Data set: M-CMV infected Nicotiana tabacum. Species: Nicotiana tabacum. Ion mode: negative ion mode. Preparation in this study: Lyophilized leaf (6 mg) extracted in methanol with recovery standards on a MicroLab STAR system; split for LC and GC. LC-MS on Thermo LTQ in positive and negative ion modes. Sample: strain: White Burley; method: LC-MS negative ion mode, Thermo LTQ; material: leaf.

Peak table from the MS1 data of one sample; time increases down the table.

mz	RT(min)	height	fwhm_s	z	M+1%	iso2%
957.4	5.47	9.3e3	11	-	-	-
550.7	5.47	7.7e3	7	1	43	-
923.6	5.48	1.0e5	10	1	69	-
909.4	5.48	1.3e4	8	-	-	-
981.2	5.48	6.5e3	6	1	82	-
911.5	5.48	6.1e3	7	-	-	-
279.4	5.48	1.2e5	2	1	18	-
339.4	5.48	1.1e5	2	1	22	7
483.4	5.48	7.4e4	2	1	25	-
400.9	5.48	1.9e4	2	1	22	-
394.4	5.48	7.2e3	2	-	-	-
343.3	5.48	5.0e3	6	-	-	-
495.5	5.49	6.6e3	2	-	-	-
337.4	5.49	6.5e3	2	-	-	-
461.6	5.50	8.9e3	4	-	-	-
291.4	5.50	7.5e3	2	1	23	-
958.5	5.50	6.5e3	9	1	48	-
92.1	5.50	5.5e3	10	-	-	-
765.7	5.51	6.0e3	7	-	-	-
951.3	5.51	5.2e3	4	-	-	-
675.3	5.52	8.8e4	2	1	34	-
571.5	5.52	1.3e4	2	1	36	9
367.4	5.52	7.4e3	5	-	-	-
205.2	5.52	2.9e4	2	-	-	-
645.8	5.52	1.8e4	19	-	-	-
409.4	5.52	9.9e3	2	1	17	-
674.7	5.52	8.9e3	3	-	-	-
267.4	5.52	6.1e3	3	-	-	-
483.4	5.53	6.5e4	2	1	22	-
489.4	5.53	2.5e4	2	1	28	-
683.7	5.53	7.1e3	2	-	-	-
699.6	5.53	5.1e3	3	-	-	-
286.6	5.54	2.5e5	2	1	18	2
331.4	5.54	2.4e5	48	1	26	9
305.2	5.54	1.8e5	2	1	20	3
285.7	5.54	9.8e4	2	-	-	-
284.6	5.54	1.4e4	2	-	-	-
680.8	5.54	7.3e3	19	-	-	-
381.5	5.54	5.0e3	2	1	33	29
763.7	5.54	1.2e4	13	1	48	-
774.7	5.54	7.4e3	7	-	-	-
942.5	5.54	6.5e3	23	-	-	-
675.3	5.55	1.0e5	2	1	37	12
697.6	5.55	1.3e4	2	1	47	-
255.3	5.56	1.1e6	2	1	17	2
473.5	5.56	4.5e5	2	1	30	5
534.8	5.56	6.7e4	2	1	30	-
805.1	5.56	1.1e4	4	-	-	-
741.6	5.56	9.9e3	3	1	42	-
396.5	5.56	9.4e3	3	1	41	-
301.3	5.56	8.8e3	2	-	-	-
918.7	5.56	6.7e3	2	1	60	-
829.8	5.56	5.6e3	5	-	-	-
106.8	5.56	5.5e3	3	-	-	-
817.1	5.56	5.2e3	2	-	-	-
509.4	5.56	1.1e4	2	1	48	-
804.6	5.56	7.4e3	3	1	79	30
487.4	5.56	5.6e3	2	-	-	-
857.6	5.57	5.3e3	6	-	-	-
839.6	5.58	3.3e4	4	1	50	21
495.4	5.58	8.4e3	3	1	38	-
773.6	5.59	9.0e3	10	-	-	-
281.4	5.59	2.6e5	2	1	18	-
513.2	5.59	5.5e4	2	1	29	-
952.8	5.59	7.8e3	6	-	-	-
750.5	5.59	6.3e3	17	-	-	-
830.3	5.60	7.8e3	8	-	-	-
953.4	5.61	2.0e4	16	1	72	-
915.5	5.61	1.4e4	9	-	-	-
437.4	5.61	1.2e4	2	1	32	-
783.7	5.61	7.8e3	3	1	49	27
741.5	5.62	6.3e3	3	-	-	-
302.6	5.62	4.0e4	2	1	23	2
677.4	5.62	1.7e4	1	1	44	-
791.7	5.62	1.3e4	11	1	58	-
299.4	5.62	9.8e3	2	1	32	-
713.6	5.62	5.5e3	13	-	-	-
727.5	5.63	1.2e4	2	1	59	-
749.2	5.63	1.0e4	3	-	-	-
916.5	5.63	6.5e3	10	-	-	-
617.5	5.63	6.3e3	1	-	-	-
471.5	5.63	5.3e3	2	-	-	-
513.3	5.64	6.3e4	2	1	27	7
743.6	5.64	2.2e4	5	1	59	-
476.5	5.64	1.3e4	2	1	37	-
348.5	5.64	9.5e3	3	-	-	-
740.7	5.64	6.0e3	9	-	-	-
646.8	5.65	9.7e3	20	-	-	-
773.8	5.65	6.8e3	6	-	-	-
269.4	5.65	3.7e4	2	1	20	4
485.5	5.65	2.5e4	2	1	26	-
349.1	5.65	1.8e4	3	1	22	-
829.6	5.65	9.7e3	5	1	76	-
922.6	5.65	6.6e3	5	-	-	-
219.2	5.66	7.2e4	3	1	17	2
939.6	5.66	5.4e4	14	1	43	27
336.5	5.66	3.4e4	4	1	29	-
745.7	5.66	2.1e4	8	1	47	-
411.9	5.66	1.4e4	3	1	25	-
339.5	5.66	1.3e4	3	1	27	-
379.7	5.66	7.0e3	4	-	-	-
677.4	5.68	1.6e4	2	-	-	-
314.7	5.68	5.8e3	2	-	-	-
937.6	5.68	1.3e5	12	1	70	-
499.5	5.68	4.5e4	2	1	30	8
594.2	5.69	1.0e4	2	1	33	-
511.5	5.69	6.7e3	2	-	-	-
580.2	5.69	5.4e3	2	-	-	-
936.8	5.71	3.0e4	6	-	-	-
797.7	5.71	8.3e3	3	1	47	20
749.5	5.72	1.4e4	4	-	-	-
525.4	5.72	9.2e3	2	1	22	-
318.6	5.73	4.4e6	2	1	18	2
637.6	5.73	2.2e5	2	1	41	7
636.7	5.73	1.6e5	2	-	-	-
316.7	5.73	1.5e5	2	-	-	-
664.5	5.73	2.0e4	2	1	37	28
764.6	5.73	1.7e4	2	1	57	23
364.3	5.73	1.6e4	2	-	-	-
722.4	5.73	1.3e4	2	1	62	27
675.8	5.73	1.3e4	3	-	-	-
650.5	5.73	1.2e4	2	1	49	-
416.4	5.73	1.0e4	2	-	-	-
363.3	5.73	9.7e3	2	-	-	-
663.4	5.73	9.1e3	3	-	-	-
365.3	5.73	7.1e3	2	-	-	-
721.5	5.73	6.7e3	2	-	-	-
652.7	5.73	5.8e3	4	-	-	-
317.6	5.74	1.2e6	2	-	-	-
635.9	5.74	1.1e5	2	-	-	-
676.5	5.74	2.7e4	3	1	37	-
315.8	5.74	1.8e4	2	-	-	-
515.3	5.74	1.1e4	3	-	-	-
703.6	5.74	9.7e3	3	-	-	-
710.9	5.74	1.7e4	2	1	29	17
653.5	5.74	1.4e4	3	1	34	-
675.2	5.74	1.1e4	2	-	-	-
748.8	5.74	8.1e3	3	-	-	-
955.9	5.74	7.8e3	3	-	-	-
599.4	5.76	1.3e4	4	1	48	28
668.9	5.76	8.3e3	1	-	-	-
452.5	5.76	6.4e3	2	1	32	-
594.2	5.76	1.3e4	2	1	53	-
629.3	5.76	8.6e3	2	-	-	-
580.3	5.76	7.4e3	2	-	-	-
283.4	5.77	1.5e6	2	1	18	2
923.5	5.77	2.8e4	6	-	-	-
641.2	5.77	2.5e4	2	1	36	-
729.4	5.77	8.6e3	2	-	-	-
615.3	5.77	6.4e3	2	-	-	-
688.6	5.77	6.2e3	2	-	-	-
329.3	5.77	5.8e3	9	-	-	-
669.5	5.78	3.2e4	6	-	-	-
667.2	5.78	1.0e4	4	1	54	-
329.0	5.78	8.1e3	2	1	33	-
751.5	5.78	7.0e3	15	-	-	-
737.6	5.79	9.1e3	6	1	59	-
926.7	5.79	5.1e3	7	1	57	-
445.5	5.79	9.4e4	47	-	-	-
417.5	5.79	7.0e3	29	-	-	-
762.7	5.79	6.7e3	23	-	-	-
682.8	5.79	5.4e3	19	-	-	-
859.5	5.79	5.2e3	10	-	-	-
861.7	5.79	5.2e3	11	-	-	-
345.4	5.80	4.3e5	49	1	27	7
759.7	5.80	3.5e4	31	-	-	-
559.6	5.80	3.0e4	28	1	56	-
620.7	5.80	1.7e4	7	-	-	-
395.1	5.80	9.3e3	1	-	-	-
350.6	5.80	7.8e3	2	1	34	-
277.3	5.80	5.5e3	3	1	31	-
185.1	5.81	1.5e4	86	-	-	-
773.6	5.81	1.0e4	37	-	-	-
309.5	5.81	7.2e3	2	-	-	-
731.7	5.81	6.7e3	9	1	68	-
659.8	5.82	3.3e4	5	1	37	-
227.3	5.82	2.0e4	2	-	-	-
459.6	5.82	1.1e4	6	1	42	-
301.0	5.82	1.0e4	2	-	-	-
644.8	5.82	8.8e3	6	-	-	-
653.6	5.82	7.7e3	4	1	47	-
875.7	5.82	7.4e3	30	-	-	-
708.8	5.82	6.0e3	5	-	-	-
446.5	5.82	4.0e4	29	1	38	-
659.2	5.82	2.3e4	2	-	-	-
429.1	5.82	9.7e3	4	1	29	-
385.1	5.82	7.9e3	4	1	25	-
433.5	5.82	5.5e3	10	-	-	-
789.6	5.83	3.5e4	5	1	43	-
760.7	5.83	2.2e4	32	1	78	-
186.1	5.83	2.0e4	85	-	-	-
671.6	5.83	1.9e4	6	-	-	-
184.1	5.83	1.5e4	89	-	-	-
311.5	5.83	1.1e4	5	-	-	-
641.6	5.83	5.9e3	4	-	-	-
164.2	5.83	5.6e3	4	-	-	-
670.6	5.84	1.5e4	8	-	-	-
874.7	5.84	1.4e4	31	-	-	-
418.3	5.84	1.3e4	4	-	-	-
395.4	5.84	1.1e4	4	-	-	-
802.9	5.84	7.3e3	4	-	-	-
183.2	5.84	6.6e3	41	-	-	-
167.1	5.84	6.6e3	5	-	-	-
743.2	5.84	6.1e3	4	-	-	-
863.5	5.84	6.0e3	5	1	75	-
449.2	5.84	5.1e3	3	-	-	-
283.4	5.85	1.1e6	3	1	20	2
400.9	5.85	1.1e6	3	1	23	-
400.2	5.85	3.2e5	3	-	-	-
715.3	5.85	3.0e5	3	1	47	15
90.9	5.85	2.7e5	3	1	4	8
356.5	5.85	2.4e5	3	-	-	-
134.9	5.85	2.4e5	3	1	5	3
843.7	5.85	4.8e4	4	1	41	21
375.1	5.85	3.7e4	3	1	21	14
393.2	5.85	1.8e4	3	1	40	-
703.2	5.85	1.6e4	4	1	57	-
599.4	5.85	9.3e3	2	-	-	-
431.6	5.85	8.7e3	3	-	-	-
123.1	5.85	8.5e3	9	-	-	-
419.9	5.85	7.7e3	2	-	-	-
166.1	5.85	5.8e3	19	-	-	-
666.8	5.85	5.5e3	4	-	-	-
714.6	5.85	4.3e4	3	-	-	-
432.5	5.85	1.4e4	3	-	-	-
689.1	5.85	1.2e4	4	1	71	-
821.6	5.85	9.6e3	4	1	47	-
419.2	5.85	9.1e3	4	-	-	-
847.7	5.85	6.7e3	3	1	43	-
357.1	5.86	6.4e5	4	1	24	6
672.5	5.86	1.1e4	4	-	-	-
374.5	5.86	5.9e3	3	-	-	-
404.5	5.87	1.4e4	27	-	-	-
846.8	5.87	5.6e3	6	-	-	-
808.3	5.87	5.4e3	3	-	-	-
334.6	5.87	5.4e3	3	-	-	-
783.7	5.87	5.4e3	4	-	-	-
745.3	5.88	1.3e5	5	1	48	-
518.6	5.88	8.5e3	27	-	-	-
405.5	5.88	8.4e3	18	-	-	-
807.8	5.88	5.2e3	5	-	-	-
695.6	5.89	3.0e4	5	1	42	-
561.7	5.89	7.5e3	19	-	-	-
735.7	5.89	6.3e3	19	-	-	-
744.6	5.90	1.3e4	9	-	-	-
621.8	5.90	8.1e3	22	-	-	-
348.5	5.90	6.0e3	19	-	-	-
513.4	5.91	1.0e4	7	-	-	-
736.7	5.92	9.2e3	5	-	-	-
297.3	5.92	7.3e3	2	-	-	-
570.1	5.92	6.9e3	2	-	-	-
480.4	5.93	1.2e5	2	1	34	7
541.9	5.93	1.6e4	3	1	19	-
279.4	5.93	1.2e4	2	1	22	-
873.7	5.93	1.8e4	46	-	-	-
517.6	5.93	1.7e4	21	-	-	-
396.9	5.93	1.6e4	1	1	18	-
353.1	5.93	9.6e3	2	1	25	-
694.9	5.93	5.3e3	5	-	-	-
719.6	5.94	5.1e4	7	1	40	-
743.6	5.94	1.8e4	5	-	-	-
527.6	5.96	8.9e3	2	1	34	-
599.4	5.97	4.4e4	2	1	46	10
837.6	5.98	1.4e5	4	1	49	20
917.4	5.98	1.0e4	14	-	-	-
501.5	5.99	5.0e3	6	1	39	-
747.3	6.00	4.2e4	5	1	43	-
797.7	6.00	8.6e3	4	1	48	-
353.0	6.00	8.5e3	3	-	-	-
279.4	6.00	7.9e3	3	1	29	-
397.2	6.00	7.7e3	3	-	-	-
754.6	6.01	8.9e3	2	-	-	-
693.5	6.01	5.2e3	5	-	-	-
907.4	6.03	3.0e4	5	1	47	19
955.5	6.03	7.6e3	4	-	-	-
746.7	6.03	7.4e3	2	-	-	-
741.6	6.03	4.9e4	5	1	45	-
350.7	6.03	1.0e4	3	1	26	-
793.0	6.03	9.3e3	3	-	-	-
793.7	6.06	1.0e5	7	1	46	20
918.5	6.06	5.7e3	14	-	-	-
723.6	6.07	1.2e4	10	1	50	-
818.7	6.08	2.5e4	8	1	40	19
173.0	6.08	1.8e4	53	-	-	-
911.4	6.08	5.5e3	13	-	-	-
922.9	6.08	5.1e3	4	-	-	-
311.4	6.10	2.4e4	2	1	20	-
356.8	6.10	7.2e3	5	-	-	-
815.7	6.11	4.0e5	5	1	45	20
938.5	6.11	7.1e3	10	-	-	-
373.0	6.12	3.4e4	3	-	-	-
329.1	6.12	2.3e4	3	1	22	-
328.4	6.12	6.2e3	2	-	-	-
873.0	6.15	6.2e3	8	-	-	-
923.6	6.16	2.3e4	12	-	-	-
787.7	6.17	6.9e3	4	-	-	-
937.5	6.19	1.0e4	12	-	-	-
280.4	6.19	7.5e3	2	-	-	-
788.9	6.19	5.6e3	6	-	-	-
779.6	6.19	9.2e3	8	-	-	-
659.1	6.22	3.2e4	3	-	-	-
371.7	6.22	1.5e4	3	-	-	-
753.4	6.22	8.4e3	6	1	59	-
780.6	6.22	5.3e3	8	-	-	-
255.3	6.22	3.4e5	2	1	18	2
372.9	6.22	3.2e5	2	1	19	4
329.0	6.22	2.1e5	2	1	20	-
90.9	6.22	1.0e5	2	-	-	-
135.0	6.22	8.7e4	2	1	6	-
745.5	6.22	5.2e4	4	1	40	14
924.6	6.22	1.9e4	10	1	59	-
714.6	6.22	7.1e3	7	1	44	-
841.7	6.22	6.2e3	4	1	51	-
922.9	6.22	6.2e3	7	-	-	-
935.4	6.23	7.9e3	4	1	55	-
371.1	6.23	5.4e3	4	-	-	-
777.7	6.23	5.4e3	7	1	77	-
913.4	6.24	4.5e4	4	1	45	16
683.6	6.25	5.7e3	5	-	-	-
144.9	6.27	3.1e4	11	-	-	-
